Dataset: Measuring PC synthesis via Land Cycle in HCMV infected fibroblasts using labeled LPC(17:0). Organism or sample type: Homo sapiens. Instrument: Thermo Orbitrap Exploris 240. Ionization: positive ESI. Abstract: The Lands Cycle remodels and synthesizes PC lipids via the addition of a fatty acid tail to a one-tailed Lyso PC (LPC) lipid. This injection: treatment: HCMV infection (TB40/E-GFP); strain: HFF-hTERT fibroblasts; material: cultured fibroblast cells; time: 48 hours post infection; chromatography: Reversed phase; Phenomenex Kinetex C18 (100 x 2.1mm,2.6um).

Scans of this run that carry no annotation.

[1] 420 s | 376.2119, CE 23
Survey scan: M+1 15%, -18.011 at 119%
52.915 60
54.909 61
78.923 62
88.978 100
270.055 66
281.893 62
282.150 64
312.815 69
376.215 78

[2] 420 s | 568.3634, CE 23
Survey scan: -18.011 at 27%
80.070 58
82.880 57
87.088 55
103.884 51
202.066 100
219.974 61
225.221 50
418.751 58

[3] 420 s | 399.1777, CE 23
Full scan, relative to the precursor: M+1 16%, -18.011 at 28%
57.070 1
71.086 1
81.070 1
95.085 1
116.107 1
127.112 2
128.115 1
134.117 2
144.080 1
155.143 1
156.146 1
266.948 1
380.350 1
381.356 1
399.178 100

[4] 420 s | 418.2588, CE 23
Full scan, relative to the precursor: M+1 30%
152.128 100
153.087 90
225.210 86
234.898 75
249.769 75
300.810 87

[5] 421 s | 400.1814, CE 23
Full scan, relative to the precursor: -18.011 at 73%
64.913 2
72.026 3
152.952 2
265.018 3
323.069 3
400.181 100

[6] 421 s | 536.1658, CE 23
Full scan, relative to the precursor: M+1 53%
65.094 23
79.988 20
144.168 20
148.047 19
215.770 19
235.151 19
255.963 18
277.177 18
281.051 34
299.062 100
389.758 19
415.036 48
416.308 21
460.128 20

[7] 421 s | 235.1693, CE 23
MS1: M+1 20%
88.978 2
118.937 1
176.877 1
214.887 1
235.169 100

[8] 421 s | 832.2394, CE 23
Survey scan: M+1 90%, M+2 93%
146.898 8
214.875 8
221.084 14
229.917 9
281.052 15
299.061 39
355.070 100
355.092 9
415.037 15
429.089 13
531.378 8
534.415 8
633.640 9
649.657 9
817.469 9

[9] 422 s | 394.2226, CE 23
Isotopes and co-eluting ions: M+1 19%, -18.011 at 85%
58.966 98
94.023 100
157.924 98
312.680 99
324.159 92

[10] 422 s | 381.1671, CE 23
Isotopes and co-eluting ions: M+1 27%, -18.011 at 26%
99.063 2
111.143 2
137.067 2
180.030 2
211.126 2
314.744 2
354.404 2
373.793 2
381.167 100

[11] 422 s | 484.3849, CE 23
89.060 92
106.090 80
106.094 67
126.016 57
131.834 72
133.086 100
159.959 65
240.778 78
292.352 78
327.202 87
365.988 81
378.399 78
474.317 64

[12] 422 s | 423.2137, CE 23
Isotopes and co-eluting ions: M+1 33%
133.086 4
266.015 2
286.318 2
316.171 2
423.214 100

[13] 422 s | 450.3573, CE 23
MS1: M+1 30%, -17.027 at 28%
140.905 78
142.822 87
176.803 88
195.208 100
240.861 94
367.099 81

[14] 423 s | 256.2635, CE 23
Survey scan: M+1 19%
256.263 100

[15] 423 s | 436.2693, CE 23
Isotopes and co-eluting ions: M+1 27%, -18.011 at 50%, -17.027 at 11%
51.936 55
55.934 58
82.988 67
148.104 55
182.007 54
200.119 56
202.066 100
431.812 50

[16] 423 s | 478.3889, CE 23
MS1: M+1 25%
80.016 74
175.127 73
261.787 75
286.825 76
301.189 84
361.693 100
431.930 76

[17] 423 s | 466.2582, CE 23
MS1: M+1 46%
50.096 91
51.115 98
54.185 98
62.160 91
68.288 82
92.889 82
100.372 83
105.796 87
109.319 100
191.493 91
277.493 88
409.095 87

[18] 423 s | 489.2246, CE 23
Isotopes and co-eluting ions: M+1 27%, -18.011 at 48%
87.948 2
164.210 2
183.850 2
376.900 2
377.188 4
418.864 2
433.250 5
489.225 100

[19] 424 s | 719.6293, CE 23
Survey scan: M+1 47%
77.013 1
101.876 1
101.941 1
102.934 1
140.870 1
186.839 2
293.343 1
338.916 1
383.776 2
543.640 1
583.444 1
719.629 100

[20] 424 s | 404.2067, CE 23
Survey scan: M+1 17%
56.405 82
68.785 90
69.286 79
69.818 84
79.708 84
103.587 86
117.811 80
126.928 100

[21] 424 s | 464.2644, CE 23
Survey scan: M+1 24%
50.002 99
106.963 94
119.938 100
160.968 91
236.788 90
457.926 98

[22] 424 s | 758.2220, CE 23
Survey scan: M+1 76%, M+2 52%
91.057 5
149.045 8
167.055 6
184.073 6
193.215 3
221.084 10
225.043 9
239.095 15
281.050 24
295.103 5
299.062 100
341.019 10
355.070 34
359.029 29
369.122 6
413.414 4
415.037 34
417.185 3
429.089 44
448.170 3
503.107 46
561.580 3
567.840 3
603.430 3
632.024 3
758.227 4

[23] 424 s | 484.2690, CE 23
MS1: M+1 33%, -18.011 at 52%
60.994 10
80.926 10
104.042 10
162.820 9
190.180 11
190.881 10
467.360 21
484.275 100

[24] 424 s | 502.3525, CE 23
57.894 44
106.962 42
138.028 46
221.085 51
299.062 96
415.037 100

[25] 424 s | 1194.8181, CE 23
133.869 16
202.066 22
202.089 27
225.851 15
283.322 15
468.100 15
525.884 13
563.229 31
619.291 46
653.568 17
675.351 43
692.416 16
729.290 100
730.302 17
731.418 49
785.355 42
841.423 23

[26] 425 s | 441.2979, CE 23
78.912 6
95.103 7
128.980 5
292.166 6
300.182 6
315.736 7
437.865 6
441.296 100

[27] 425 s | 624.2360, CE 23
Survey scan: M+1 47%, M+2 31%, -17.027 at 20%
156.812 73
239.095 100
372.771 73
376.377 88
462.989 80

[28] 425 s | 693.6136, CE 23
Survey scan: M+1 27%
134.097 3
159.819 3
179.109 4
217.130 3
248.092 3
265.122 3
393.064 3
422.829 3
509.981 4
693.613 100

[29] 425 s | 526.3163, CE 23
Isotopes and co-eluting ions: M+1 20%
98.055 86
115.990 100
199.979 86
340.093 95

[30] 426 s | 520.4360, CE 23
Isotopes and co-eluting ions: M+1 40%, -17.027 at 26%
322.004 88
370.801 98
431.694 94
463.121 100

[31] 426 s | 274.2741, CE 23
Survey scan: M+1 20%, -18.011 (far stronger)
50.039 5
59.988 5
64.978 4
122.850 5
274.274 100

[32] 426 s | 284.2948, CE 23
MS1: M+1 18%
202.066 1
284.295 100

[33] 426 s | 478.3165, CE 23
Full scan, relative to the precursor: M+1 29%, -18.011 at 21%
55.539 93
73.548 100
136.238 75
140.429 90
169.105 79
172.173 75
203.278 73
392.220 78

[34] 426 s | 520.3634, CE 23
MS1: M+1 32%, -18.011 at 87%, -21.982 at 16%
60.987 81
71.973 100
81.096 85
135.128 100
156.827 88
299.062 98
491.027 98

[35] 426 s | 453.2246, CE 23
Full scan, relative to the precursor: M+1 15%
58.059 7
66.967 8
220.056 8
453.224 100

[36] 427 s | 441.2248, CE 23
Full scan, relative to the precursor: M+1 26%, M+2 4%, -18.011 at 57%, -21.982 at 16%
59.923 1
97.949 1
145.042 1
441.225 100

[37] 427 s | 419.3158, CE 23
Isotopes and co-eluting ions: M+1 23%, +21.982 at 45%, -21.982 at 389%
74.071 64
207.764 66
255.886 62
363.172 100

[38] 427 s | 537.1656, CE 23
105.850 50
281.296 95
282.279 95
299.062 67
299.307 100
300.063 47
454.999 55
489.104 52

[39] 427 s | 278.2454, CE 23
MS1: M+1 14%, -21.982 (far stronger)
72.926 17
149.023 19
182.860 16
278.245 100

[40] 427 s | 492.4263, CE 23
63.468 70
68.465 69
86.369 70
86.791 100
133.177 63
138.555 63
159.263 63
162.366 59
204.700 67
207.571 58
237.215 62

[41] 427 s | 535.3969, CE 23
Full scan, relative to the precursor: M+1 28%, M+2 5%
79.101 1
96.002 1
141.990 1
157.940 1
186.208 1
203.184 1
281.049 1
299.062 4
335.817 1
359.027 1
478.926 1
503.108 2
535.396 100

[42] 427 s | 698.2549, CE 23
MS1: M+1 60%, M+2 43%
221.084 83
295.103 100
299.061 59
308.726 50
335.205 46
369.122 77
504.519 47

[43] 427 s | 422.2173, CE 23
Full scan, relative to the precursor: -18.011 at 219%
51.076 97
52.021 92
93.075 100
161.979 93
268.046 100
290.360 97
362.233 95

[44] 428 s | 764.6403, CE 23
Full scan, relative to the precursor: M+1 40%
102.128 14
184.073 4
229.143 3
345.850 3
500.393 4
513.882 3
745.324 3
764.639 100

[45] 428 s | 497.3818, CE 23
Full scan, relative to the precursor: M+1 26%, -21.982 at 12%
171.809 11
213.940 11
240.990 10
292.227 14
335.162 11
366.953 13
497.381 100

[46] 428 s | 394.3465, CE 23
67.913 3
167.169 2
209.117 3
276.074 2
285.179 2
328.062 2
394.347 100

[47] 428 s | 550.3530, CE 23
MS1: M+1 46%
78.082 87
139.058 97
376.430 100
496.951 100

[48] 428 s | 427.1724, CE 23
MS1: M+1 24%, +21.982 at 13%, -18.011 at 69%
89.115 5
112.019 5
151.844 4
341.686 4
427.172 100

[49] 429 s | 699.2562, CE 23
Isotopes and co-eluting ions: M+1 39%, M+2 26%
102.128 46
104.880 37
239.095 60
352.680 35
429.264 40
579.535 70
584.148 38
601.516 100

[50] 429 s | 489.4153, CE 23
88.978 55
195.091 42
287.810 40
344.764 40
373.972 41
377.187 64
433.251 74
489.418 100

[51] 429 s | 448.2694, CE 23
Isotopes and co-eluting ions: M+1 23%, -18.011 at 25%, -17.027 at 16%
121.874 52
152.969 54
167.863 55
200.061 48
202.089 100
258.124 55
266.128 61
430.148 62
